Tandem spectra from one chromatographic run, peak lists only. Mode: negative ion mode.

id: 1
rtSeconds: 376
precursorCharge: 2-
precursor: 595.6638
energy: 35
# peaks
[78.9587,59]
[88.0397,5]
[96.9692,12]
[111.0196,13]
[128.0346,4]
[158.9249,33]
[173.5544,7]
[176.9353,6]
[207.0768,5]
[211.0015,2]
[272.9567,18]
[305.0178,9]
[323.0277,12]
[324.0314,3]
[362.0510,3]
[384.9832,20]
[402.9944,36]
[403.9976,4]
[442.1948,12]
[460.2037,3]
[474.1299,3]
[586.6591,4]
[587.1622,4]
[595.6628,100]
[603.2610,11]
[604.2640,5]
[788.3289,13]
[789.3316,4]

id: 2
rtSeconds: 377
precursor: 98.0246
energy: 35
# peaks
[78.9587,100]
[98.0243,7]

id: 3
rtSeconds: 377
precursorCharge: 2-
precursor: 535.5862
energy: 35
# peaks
[78.9587,100]
[96.9691,8]
[99.0558,4]
[128.0347,15]
[134.0467,13]
[143.0458,14]
[158.9250,16]
[179.0457,7]
[208.0377,4]
[210.0881,7]
[254.0775,7]
[272.0883,7]
[272.9570,12]
[339.0782,9]
[371.0504,9]
[408.0120,28]
[426.0211,7]
[451.0164,5]
[535.5828,7]
[798.0818,5]

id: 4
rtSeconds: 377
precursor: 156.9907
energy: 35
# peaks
[59.0135,100]

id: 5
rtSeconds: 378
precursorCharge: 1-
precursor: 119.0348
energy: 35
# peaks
[59.0135,100]

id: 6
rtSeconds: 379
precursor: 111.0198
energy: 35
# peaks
[89.9618,32]
[96.9398,30]
[101.9312,34]
[111.0193,100]

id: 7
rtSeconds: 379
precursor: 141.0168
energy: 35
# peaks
[59.0135,100]

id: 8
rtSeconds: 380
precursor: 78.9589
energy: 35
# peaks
[54.1917,2]
[56.8974,2]
[58.3306,2]
[60.9976,2]
[62.1811,2]
[62.9637,5]
[77.1207,2]
[78.9587,100]

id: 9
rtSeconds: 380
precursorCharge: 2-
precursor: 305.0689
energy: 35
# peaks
[58.0293,12]
[74.0244,32]
[86.0242,8]
[97.0401,5]
[99.0560,22]
[100.0035,5]
[109.0405,5]
[109.0765,5]
[128.0349,100]
[133.0136,10]
[135.0556,9]
[141.0667,4]
[143.0458,96]
[144.0490,5]
[145.0616,6]
[146.0452,8]
[153.0665,8]
[160.0069,8]
[166.0981,6]
[167.0458,7]
[169.0618,4]
[173.5540,10]
[175.0178,7]
[179.0457,29]
[197.0561,6]
[210.0879,24]
[254.0780,25]
[272.0885,42]

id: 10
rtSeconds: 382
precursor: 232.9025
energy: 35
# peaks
[59.0133,7]
[78.9587,73]
[96.9693,100]

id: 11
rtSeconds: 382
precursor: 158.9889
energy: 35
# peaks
[59.0135,100]
[61.0177,7]

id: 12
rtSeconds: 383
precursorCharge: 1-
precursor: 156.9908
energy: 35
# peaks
[59.0135,100]

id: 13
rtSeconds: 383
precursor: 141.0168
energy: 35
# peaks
[59.0135,100]

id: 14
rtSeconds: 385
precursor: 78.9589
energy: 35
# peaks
[54.7796,2]
[59.6455,2]
[59.6509,2]
[62.9636,8]
[64.5000,2]
[64.5723,3]
[67.6338,2]
[69.5773,3]
[73.1554,2]
[75.1488,2]
[78.9587,100]

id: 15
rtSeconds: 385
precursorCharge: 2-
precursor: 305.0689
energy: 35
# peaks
[58.0294,11]
[61.9113,6]
[63.4706,7]
[71.6607,6]
[74.0242,23]
[86.0243,13]
[86.3395,6]
[99.0559,16]
[100.0035,7]
[105.9963,7]
[128.0349,85]
[139.8542,7]
[143.0458,100]
[146.0455,13]
[153.0666,7]
[160.0067,11]
[167.0453,7]
[179.0456,26]
[197.0561,8]
[210.0879,26]
[244.2561,6]
[254.0779,17]
[271.5038,7]
[272.0885,37]
[273.0930,8]
[324.1477,7]
[367.8765,6]
[462.7907,7]

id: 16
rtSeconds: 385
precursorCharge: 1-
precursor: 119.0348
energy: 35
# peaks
[59.0135,100]

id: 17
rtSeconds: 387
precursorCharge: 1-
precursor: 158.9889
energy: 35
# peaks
[59.0135,100]
[61.0175,5]

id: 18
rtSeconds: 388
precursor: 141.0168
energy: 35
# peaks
[59.0135,100]

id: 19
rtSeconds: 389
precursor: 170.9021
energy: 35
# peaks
[78.9587,100]
[96.9693,38]

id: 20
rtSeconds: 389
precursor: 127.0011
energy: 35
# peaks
[50.2132,6]
[50.9705,8]
[59.0135,100]
[65.5412,8]
[73.3188,7]
[77.7648,6]
[90.0851,6]
[104.4118,7]
[106.7316,7]
[106.8351,7]

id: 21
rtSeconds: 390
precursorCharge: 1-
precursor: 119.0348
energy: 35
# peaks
[59.0135,100]

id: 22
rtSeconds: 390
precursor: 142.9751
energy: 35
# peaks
[59.0135,100]
[78.9588,8]
[80.9163,4]

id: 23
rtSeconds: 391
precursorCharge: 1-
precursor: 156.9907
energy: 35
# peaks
[59.0135,100]

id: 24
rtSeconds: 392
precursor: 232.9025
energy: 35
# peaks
[59.0134,17]
[78.9587,82]
[96.9693,100]

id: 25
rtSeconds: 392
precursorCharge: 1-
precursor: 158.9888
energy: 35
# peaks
[59.0135,100]
[61.0176,5]

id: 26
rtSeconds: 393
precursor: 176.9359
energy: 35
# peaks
[57.3905,25]
[57.7186,26]
[59.0134,41]
[64.4875,31]
[78.9585,69]
[79.2285,26]
[80.7983,28]
[88.5834,28]
[100.2090,24]
[173.5432,100]

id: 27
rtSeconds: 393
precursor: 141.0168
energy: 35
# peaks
[59.0135,100]

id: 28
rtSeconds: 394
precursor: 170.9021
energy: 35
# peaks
[78.9587,100]
[96.9693,37]
[156.9369,4]

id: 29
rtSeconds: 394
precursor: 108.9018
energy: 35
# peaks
[50.3894,86]
[53.1523,98]
[57.0218,93]
[68.9351,100]
[74.9691,86]
[88.1873,100]
[97.5169,98]

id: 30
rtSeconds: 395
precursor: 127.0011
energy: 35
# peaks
[58.9721,7]
[59.0135,100]
[91.8593,7]
[92.8851,7]

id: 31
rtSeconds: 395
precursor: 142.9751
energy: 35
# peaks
[59.0135,100]
[80.9163,5]

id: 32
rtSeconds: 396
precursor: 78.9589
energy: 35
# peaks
[53.3445,8]
[57.9720,7]
[59.7344,7]
[64.9760,6]
[65.6811,7]
[65.9519,7]
[70.3480,6]
[76.5568,7]
[77.4247,7]
[78.9587,100]

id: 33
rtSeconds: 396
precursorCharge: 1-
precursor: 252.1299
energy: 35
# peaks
[53.0150,41]
[78.9585,100]
[82.9323,40]
[96.9689,87]
[102.0278,39]
[103.9423,39]
[154.9277,82]
[162.8592,38]

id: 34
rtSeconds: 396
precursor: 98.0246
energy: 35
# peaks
[50.9999,6]
[62.9488,5]
[63.9229,5]
[75.8920,5]
[77.0095,5]
[78.9587,100]
[80.0361,5]
[98.0242,10]

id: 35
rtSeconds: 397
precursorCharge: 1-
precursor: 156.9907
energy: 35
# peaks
[59.0135,100]

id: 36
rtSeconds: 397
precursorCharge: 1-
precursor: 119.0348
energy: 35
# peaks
[59.0135,100]

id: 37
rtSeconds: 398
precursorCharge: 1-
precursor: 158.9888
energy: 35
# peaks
[59.0135,100]
[61.0177,6]

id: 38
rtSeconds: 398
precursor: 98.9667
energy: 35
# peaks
[53.9036,15]
[59.0135,22]
[60.9928,100]
[72.0626,16]
[80.9628,25]
[84.9649,14]

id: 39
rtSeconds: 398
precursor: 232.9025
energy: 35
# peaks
[52.9963,9]
[59.0134,33]
[78.9587,94]
[96.9692,100]
[161.9916,9]
[179.1392,9]

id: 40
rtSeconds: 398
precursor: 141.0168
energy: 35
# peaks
[59.0135,100]

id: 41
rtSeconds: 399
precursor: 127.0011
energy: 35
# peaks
[50.9094,8]
[59.0135,100]
[81.5164,9]
[83.6459,8]
[84.8903,8]
[124.6365,9]

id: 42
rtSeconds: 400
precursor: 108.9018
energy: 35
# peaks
[50.9817,94]
[59.8240,100]
[64.6007,95]
[83.3438,86]
[83.6324,83]
[102.4385,86]

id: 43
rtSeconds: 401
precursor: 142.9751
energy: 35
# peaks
[59.0135,100]
[80.9163,5]

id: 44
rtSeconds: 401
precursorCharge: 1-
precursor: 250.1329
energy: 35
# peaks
[90.9526,86]
[166.9832,100]
[200.0482,85]
[218.7939,74]

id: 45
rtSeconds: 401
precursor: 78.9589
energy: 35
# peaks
[51.7336,11]
[52.5716,11]
[52.9741,11]
[54.6243,11]
[60.4731,12]
[78.9587,100]

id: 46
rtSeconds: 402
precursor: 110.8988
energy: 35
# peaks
[51.0311,100]
[68.9437,96]
[70.8763,95]
[76.9957,89]

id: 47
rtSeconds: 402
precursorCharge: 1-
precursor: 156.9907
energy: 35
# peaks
[59.0135,100]

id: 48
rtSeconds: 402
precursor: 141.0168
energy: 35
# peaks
[59.0135,100]

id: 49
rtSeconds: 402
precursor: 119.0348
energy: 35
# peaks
[59.0135,100]

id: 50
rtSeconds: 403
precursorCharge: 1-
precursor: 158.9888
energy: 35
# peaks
[59.0135,100]
[61.0176,5]

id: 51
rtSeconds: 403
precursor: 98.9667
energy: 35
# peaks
[59.0134,36]
[60.9928,100]
[78.9836,14]
[95.8843,12]
[95.9654,16]

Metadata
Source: Vibrio cholerae
Instrument: Thermo Fusion Orbitrap
Material: bacterial cells
Method: hilic neg
Strain: N16961 background
Run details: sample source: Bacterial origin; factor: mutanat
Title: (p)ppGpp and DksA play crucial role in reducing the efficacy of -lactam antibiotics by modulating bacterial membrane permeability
